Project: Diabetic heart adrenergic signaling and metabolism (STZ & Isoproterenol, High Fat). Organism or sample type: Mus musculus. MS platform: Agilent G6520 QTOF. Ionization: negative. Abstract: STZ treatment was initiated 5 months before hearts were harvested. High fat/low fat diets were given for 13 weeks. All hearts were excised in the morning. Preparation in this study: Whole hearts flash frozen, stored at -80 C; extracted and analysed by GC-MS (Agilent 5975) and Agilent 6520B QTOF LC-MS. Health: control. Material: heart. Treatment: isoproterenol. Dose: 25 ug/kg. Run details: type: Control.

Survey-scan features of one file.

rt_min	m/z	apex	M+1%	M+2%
21.59	528.970	9.6e2	-	-
21.60	444.991	3.5e3	-	-
21.60	1043.095	2.8e3	40	14
21.60	739.020	2.0e3	26	-
21.60	1065.078	1.6e3	47	24
21.60	373.020	9.6e2	-	-
21.60	703.049	8.9e2	-	-
21.62	210.989	4.1e3	-	-
21.62	1065.069	1.5e3	51	26
21.62	524.925	1.2e3	-	-
21.64	450.994	2.8e3	26	-
21.64	755.005	2.2e3	26	-
21.64	390.985	2.1e3	26	-
21.64	442.933	1.5e3	-	-
21.64	510.957	1.3e3	-	-
21.64	603.935	9.9e2	-	-
21.65	270.876	1.8e3	-	-
21.65	132.893	1.7e3	-	-
21.65	192.977	1.1e3	-	-
21.65	432.984	1.0e3	-	-
21.65	310.972	8.0e2	-	-
21.67	135.885	3.8e3	-	-
21.67	177.884	2.6e3	-	-
21.67	178.880	2.0e3	-	-
21.67	426.966	1.8e3	-	-
21.67	117.920	1.4e3	-	-
21.67	428.818	1.3e3	-	-
21.67	228.999	1.2e3	-	-
21.67	137.881	9.8e2	-	-
21.67	332.836	9.6e2	-	-
21.69	192.899	3.3e3	-	-
21.69	174.891	9.8e2	-	-
21.70	159.882	2.8e3	-	-
21.70	96.962	8.1e2	-	-
21.70	254.861	8.0e2	-	-
21.79	303.068	3.3e3	-	-
21.79	637.089	9.1e2	-	-
21.79	327.007	8.0e2	-	-
21.80	132.021	3.0e3	-	-
21.80	114.995	1.7e3	-	-
21.80	388.974	9.2e2	-	-
21.82	155.036	3.5e3	-	-
21.82	336.002	2.9e3	-	-
21.82	281.232	1.4e3	-	-
21.82	285.059	1.3e3	-	-
21.82	96.002	1.0e3	-	-
21.84	405.054	4.0e3	17	-
21.84	168.019	2.7e3	-	-
21.84	311.032	1.9e3	-	-
21.84	227.054	1.3e3	-	-
21.84	202.022	8.5e2	-	-
21.85	320.035	2.9e3	-	-
21.85	435.992	1.1e3	-	-
21.85	335.887	1.0e3	-	-
21.85	422.070	9.8e2	-	-
21.87	358.017	3.0e3	-	-
21.87	234.908	2.8e3	-	-
21.87	176.887	2.2e3	-	-
21.87	210.918	1.8e3	-	-
21.87	684.110	1.6e3	-	-
21.88	686.096	1.3e3	-	-
21.90	292.876	2.9e3	-	-
21.90	828.955	1.0e3	-	-
21.90	201.013	8.7e2	-	-
21.92	233.911	3.2e3	-	-
21.92	310.887	1.7e3	-	-
21.92	214.902	1.5e3	-	-
21.92	364.870	1.2e3	27	67
21.92	330.893	8.2e2	-	-
21.93	208.922	4.0e3	-	-
21.93	312.890	1.5e3	-	-
21.93	308.996	1.2e3	-	-
21.93	189.029	9.1e2	-	-
21.95	386.967	1.6e3	-	-
21.95	1121.978	8.0e2	-	-
21.97	116.947	1.3e3	-	-
21.97	125.016	1.3e3	-	-
21.98	687.020	1.2e3	-	-
22.00	332.014	1.8e3	-	-
22.00	396.848	1.2e3	-	-
22.02	603.931	1.1e3	-	-
22.07	300.996	1.4e3	-	-
22.10	168.993	1.4e3	-	-
22.10	301.000	1.3e3	-	-
22.12	116.017	1.9e3	-	-
22.15	296.978	2.8e3	-	-
22.15	579.003	2.3e3	-	-
22.15	425.072	2.2e3	-	-
22.15	234.970	8.5e2	-	-
22.17	461.257	9.7e2	-	-
22.18	154.985	2.0e3	-	-
22.20	67.014	1.7e3	-	-
22.20	116.952	1.2e3	-	-
22.23	250.961	9.0e2	-	-
22.25	212.987	3.9e3	-	-
22.25	248.963	1.6e3	-	-
22.25	270.945	8.9e2	-	-
22.27	449.931	2.0e3	-	-
22.27	405.009	1.5e3	-	-
22.27	983.958	9.0e2	-	-
22.28	147.020	4.0e3	9	-
22.28	87.002	3.9e3	-	-
22.28	461.250	8.5e2	-	-
22.30	391.015	1.4e3	-	-
22.30	346.040	1.0e3	-	-
22.32	410.063	1.3e3	-	-
22.32	130.014	8.5e2	-	-
22.32	375.953	8.1e2	-	-
22.35	451.929	2.1e3	-	-
22.35	378.972	1.4e3	-	-
22.38	764.019	2.1e3	27	-
22.38	194.924	9.4e2	-	-
22.38	197.946	8.0e2	-	-
22.40	528.902	1.3e3	-	-
22.43	452.926	1.3e3	-	-
22.47	306.058	1.5e3	-	-
22.48	184.973	1.6e3	-	-
22.48	228.997	8.3e2	-	-
22.55	85.023	3.5e3	-	-
22.60	138.931	1.3e3	-	-
22.61	603.931	8.8e2	-	-
22.61	196.964	8.5e2	-	-
22.65	194.896	3.5e3	-	-
22.65	176.885	9.7e2	-	-
22.66	324.927	8.7e2	-	-
22.68	168.979	2.5e3	-	-
22.68	330.900	9.6e2	-	-
22.76	116.952	1.2e3	-	-
22.78	274.865	1.3e3	-	-
22.78	366.869	1.1e3	-	-
22.78	293.875	8.8e2	-	-
22.81	272.868	2.9e3	-	-
22.83	288.894	3.7e3	-	-
22.83	397.845	9.6e2	-	-
22.85	337.881	1.4e3	-	-
22.86	273.868	9.3e2	-	-
22.86	176.886	9.2e2	-	-
22.88	461.250	9.7e2	-	-
22.90	352.841	8.9e2	-	-
22.91	214.902	1.8e3	-	-
22.91	350.843	1.1e3	-	-
22.91	294.873	9.3e2	-	-
22.95	194.899	2.9e3	-	-
22.96	1121.978	9.3e2	-	-
22.96	366.868	8.8e2	-	-
22.98	535.062	8.0e2	-	-
23.00	433.271	1.0e3	-	-
23.01	116.947	1.3e3	-	-
23.01	338.877	9.6e2	-	-
23.05	168.971	3.1e3	-	-
23.05	324.919	3.0e3	-	-
23.05	78.953	1.5e3	-	-
23.05	402.974	1.4e3	-	-
23.05	402.894	1.4e3	-	-
23.05	150.961	1.2e3	-	-
23.05	246.944	9.6e2	-	-
23.05	603.938	8.7e2	-	-
23.06	234.908	3.8e3	-	-
23.06	156.935	1.7e3	-	-
23.08	116.952	1.4e3	-	-
23.08	228.935	8.4e2	-	-
23.11	311.891	1.0e3	-	-
23.11	330.898	9.6e2	-	-
23.14	983.955	9.5e2	-	-
23.14	1039.998	8.2e2	-	-
23.18	134.889	8.3e2	-	-
23.19	338.876	1.0e3	-	-
23.21	272.868	2.9e3	-	-
23.23	283.249	1.2e3	-	-
23.23	262.993	9.9e2	-	-
23.23	230.903	8.5e2	-	-
23.24	281.235	1.2e3	-	-
23.24	314.887	1.1e3	-	-
23.26	260.904	1.1e3	-	-
23.28	337.883	1.2e3	-	-
23.29	174.944	2.1e3	-	-
23.31	287.896	1.3e3	-	-
23.31	293.876	1.2e3	-	-
23.31	330.895	8.6e2	-	-
23.33	364.871	1.9e3	21	-
23.34	418.091	2.3e3	-	-
23.41	330.901	8.5e2	-	-
23.43	370.850	8.4e2	-	-
23.46	214.902	2.0e3	-	-
23.51	314.888	9.0e2	-	-
23.53	196.893	1.8e3	-	-
23.54	330.898	9.0e2	-	-
23.59	366.870	9.1e2	-	-
23.71	194.901	2.3e3	-	-
23.76	194.897	3.8e3	-	-
23.76	176.034	8.7e2	-	-
23.81	228.998	1.0e3	-	-
23.81	294.872	9.6e2	-	-
23.82	372.953	3.4e3	25	-
23.84	306.061	3.8e3	-	-
23.84	485.955	2.0e3	-	-
23.84	505.954	1.1e3	-	-
23.84	440.851	9.2e2	-	-
23.86	262.991	4.2e3	-	-
23.86	407.992	1.8e3	-	-
